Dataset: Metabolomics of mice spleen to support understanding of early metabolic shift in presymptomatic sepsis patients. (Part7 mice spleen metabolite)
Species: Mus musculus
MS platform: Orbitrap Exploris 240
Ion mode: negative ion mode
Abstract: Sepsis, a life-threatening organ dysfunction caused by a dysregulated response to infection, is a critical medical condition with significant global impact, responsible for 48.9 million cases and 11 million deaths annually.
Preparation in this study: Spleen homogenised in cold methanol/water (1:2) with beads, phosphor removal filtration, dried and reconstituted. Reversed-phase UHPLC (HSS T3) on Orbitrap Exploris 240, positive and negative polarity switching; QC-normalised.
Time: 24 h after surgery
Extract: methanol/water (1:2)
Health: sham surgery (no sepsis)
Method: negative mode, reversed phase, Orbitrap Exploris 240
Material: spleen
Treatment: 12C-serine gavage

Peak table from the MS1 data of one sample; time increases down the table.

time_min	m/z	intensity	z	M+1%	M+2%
14.00	557.871	3.8e4	-	-	-
14.00	136.872	3.7e4	-	-	-
14.01	398.887	4.2e4	-	-	-
14.01	154.974	4.0e4	-	-	-
14.02	342.825	4.0e4	-	-	-
14.02	519.778	3.8e4	-	-	-
14.02	324.908	3.4e4	-	-	-
14.03	219.951	1.4e5	-	-	-
14.03	561.865	4.3e4	-	-	-
14.03	178.961	4.2e4	-	-	-
14.03	657.717	3.5e4	-	-	-
14.03	191.946	3.2e4	-	-	-
14.04	403.849	3.6e4	-	-	-
14.04	790.695	3.3e4	-	-	-
14.05	262.858	3.8e4	-	-	-
14.06	231.871	5.0e4	-	-	-
14.06	209.919	3.9e4	-	-	-
14.07	191.932	5.3e4	-	-	-
14.07	350.858	4.1e4	-	-	-
14.07	182.902	3.8e4	-	-	-
14.07	494.815	3.2e4	-	-	-
14.09	541.824	4.0e4	-	-	-
14.09	224.909	3.8e4	-	-	-
14.09	157.881	3.4e4	-	-	-
14.10	289.895	4.3e4	-	-	-
14.10	204.974	3.8e4	-	-	-
14.10	672.780	3.6e4	-	-	-
14.10	172.830	3.4e4	-	-	-
14.11	312.837	7.1e4	-	-	-
14.11	201.867	5.6e4	-	-	-
14.11	418.846	3.9e4	-	-	-
14.11	451.808	3.6e4	-	-	-
14.12	223.902	1.5e5	-	-	-
14.12	321.890	3.2e4	-	-	-
14.13	793.691	4.2e4	-	-	-
14.13	488.778	3.8e4	-	-	-
14.13	327.906	3.7e4	-	-	-
14.13	199.887	3.5e4	-	-	-
14.13	517.779	3.4e4	-	-	-
14.13	178.949	3.2e4	-	-	-
14.14	330.899	3.7e4	-	-	-
14.14	131.944	3.6e4	-	-	-
14.14	678.796	3.1e4	-	-	-
14.15	349.867	5.3e4	-	-	-
14.15	324.835	5.1e4	-	-	-
14.15	339.807	4.5e4	-	-	-
14.15	598.855	4.3e4	-	-	-
14.15	294.880	3.5e4	-	-	-
14.15	335.881	3.3e4	-	-	-
14.15	452.923	3.3e4	-	-	-
14.16	259.872	3.8e4	-	-	-
14.16	320.834	3.3e4	-	-	-
14.17	251.915	4.7e4	-	-	-
14.17	463.890	4.0e4	-	-	-
14.18	308.864	3.7e4	-	-	-
14.18	166.994	3.4e4	-	-	-
14.18	135.895	3.3e4	-	-	-
14.20	102.934	9.4e4	-	-	-
14.20	619.767	4.6e4	-	-	-
14.20	527.808	3.2e4	-	-	-
14.21	86.947	4.0e4	-	-	-
14.21	146.884	3.9e4	-	-	-
14.21	328.890	3.3e4	-	-	-
14.22	216.870	4.5e4	-	-	-
14.22	266.896	3.9e4	-	-	-
14.22	173.876	3.8e4	-	-	-
14.22	474.781	3.5e4	-	-	-
14.22	522.776	3.1e4	-	-	-
14.23	251.938	4.9e4	-	-	-
14.23	340.203	3.8e4	-	-	-
14.23	518.832	3.6e4	-	-	-
14.23	190.924	3.3e4	-	-	-
14.23	778.711	3.2e4	-	-	-
14.24	462.878	6.6e4	-	-	-
14.25	218.868	3.6e4	-	-	-
14.25	256.867	3.5e4	-	-	-
14.26	426.829	4.2e4	-	-	-
14.26	611.717	4.1e4	-	-	-
14.26	292.883	3.5e4	-	-	-
14.26	404.955	3.4e4	-	-	-
14.26	384.874	3.4e4	-	-	-
14.27	312.836	7.3e4	-	-	-
14.27	201.867	5.5e4	-	-	-
14.27	165.894	5.3e4	-	-	-
14.27	225.799	4.6e4	-	-	-
14.27	131.935	4.4e4	-	-	-
14.27	285.853	4.1e4	-	-	-
14.28	244.884	3.7e4	-	-	-
14.28	297.925	3.3e4	-	-	-
14.28	147.942	3.2e4	-	-	-
14.29	541.824	3.4e4	-	-	-
14.30	178.904	4.0e4	-	-	-
14.30	233.890	3.8e4	-	-	-
14.30	155.897	3.2e4	-	-	-
14.32	302.874	4.0e4	-	-	-
14.33	538.801	3.5e4	-	-	-
14.33	450.843	3.2e4	-	-	-
14.33	367.877	3.2e4	-	-	-
14.35	550.799	4.7e4	-	-	-
14.35	594.838	3.7e4	-	-	-
14.35	141.936	3.1e4	-	-	-
14.36	349.903	4.4e4	-	-	-
14.36	248.922	3.8e4	-	-	-
14.36	284.878	3.6e4	-	-	-
14.36	195.855	3.6e4	-	-	-
14.36	202.929	3.5e4	-	-	-
14.36	189.889	3.4e4	-	-	-
14.36	189.940	3.3e4	-	-	-
14.37	466.160	8.0e4	-	-	-
14.37	146.884	3.6e4	-	-	-
14.37	206.855	3.1e4	-	-	-
14.38	565.097	3.9e4	-	-	-
14.38	181.907	3.2e4	-	-	-
14.39	456.132	1.0e5	-	-	-
14.39	445.239	7.0e4	-	-	-
14.39	575.125	6.0e4	-	-	-
14.40	444.106	6.9e4	-	-	-
14.40	191.946	3.8e4	-	-	-
14.41	454.135	1.6e5	-	-	-
14.41	450.184	1.4e5	1	24	39
14.41	487.170	7.8e4	-	-	-
14.41	357.922	5.1e4	-	-	-
14.41	501.155	4.6e4	-	-	-
14.41	340.203	3.6e4	-	-	-
14.41	342.824	3.3e4	-	-	-
14.41	464.803	3.2e4	-	-	-
14.43	383.189	1.9e5	1	25	-
14.43	460.213	1.8e5	1	27	-
14.43	402.163	1.4e5	-	-	-
14.43	470.198	1.0e5	-	-	-
14.43	410.198	7.1e4	-	-	-
14.43	446.103	6.4e4	-	-	-
14.43	235.827	4.8e4	-	-	-
14.43	330.899	4.2e4	-	-	-
14.43	480.180	3.7e4	-	-	-
14.43	86.947	3.3e4	-	-	-
14.43	433.872	3.3e4	-	-	-
14.43	120.908	3.2e4	-	-	-
14.43	293.179	3.2e4	-	-	-
14.44	473.190	7.9e4	-	-	-
14.44	257.920	4.8e4	-	-	-
14.44	250.884	4.7e4	-	-	-
14.44	398.887	3.6e4	-	-	-
14.44	130.984	3.5e4	-	-	-
14.44	158.893	3.2e4	-	-	-
14.44	192.890	3.2e4	-	-	-
14.44	157.863	3.2e4	-	-	-
14.45	503.156	5.3e4	-	-	-
14.45	261.881	4.7e4	-	-	-
14.45	191.932	4.5e4	-	-	-
14.45	500.156	4.0e4	-	-	-
14.45	388.890	4.0e4	-	-	-
14.46	633.167	8.0e4	-	-	-
14.46	712.458	7.2e4	-	-	-
14.46	151.884	5.3e4	-	-	-
14.46	471.200	5.2e4	-	-	-
14.46	164.836	5.1e4	-	-	-
14.46	136.872	4.7e4	-	-	-
14.46	218.952	4.1e4	-	-	-
14.46	538.186	4.0e4	-	-	-
14.46	134.875	3.7e4	-	-	-
14.46	306.925	3.3e4	-	-	-
14.46	186.934	3.1e4	-	-	-
14.47	475.196	8.1e4	-	-	-
14.47	598.854	4.5e4	-	-	-
14.47	156.895	4.5e4	-	-	-
14.47	544.818	4.2e4	-	-	-
14.47	172.830	3.7e4	-	-	-
14.47	542.180	3.7e4	-	-	-
14.47	403.165	3.6e4	-	-	-
14.48	440.156	6.5e4	-	-	-
14.48	455.138	4.3e4	-	-	-
14.48	204.017	3.9e4	-	-	-
14.48	477.141	3.2e4	-	-	-
14.49	260.902	3.9e4	-	-	-
14.49	216.870	3.2e4	-	-	-
14.50	294.880	3.4e4	-	-	-
14.51	619.767	4.0e4	-	-	-
14.51	228.897	3.9e4	-	-	-
14.51	582.881	3.4e4	-	-	-
14.52	223.902	1.6e5	-	-	-
14.52	463.890	3.6e4	-	-	-
14.52	369.877	3.4e4	-	-	-
14.53	89.941	3.9e4	-	-	-
14.53	519.778	3.8e4	-	-	-
14.53	748.723	3.1e4	-	-	-
14.55	417.849	3.7e4	-	-	-
14.56	191.843	3.5e4	-	-	-
14.57	168.836	4.1e4	-	-	-
14.58	165.894	4.6e4	-	-	-
14.58	235.827	4.1e4	-	-	-
14.58	507.876	4.1e4	-	-	-
14.58	173.876	3.5e4	-	-	-
14.59	384.874	3.7e4	-	-	-
14.59	266.896	3.6e4	-	-	-
14.59	154.974	3.4e4	-	-	-
14.60	304.915	5.2e4	-	-	-
14.60	233.890	3.9e4	-	-	-
14.60	155.897	3.7e4	-	-	-
14.61	259.872	5.4e4	-	-	-
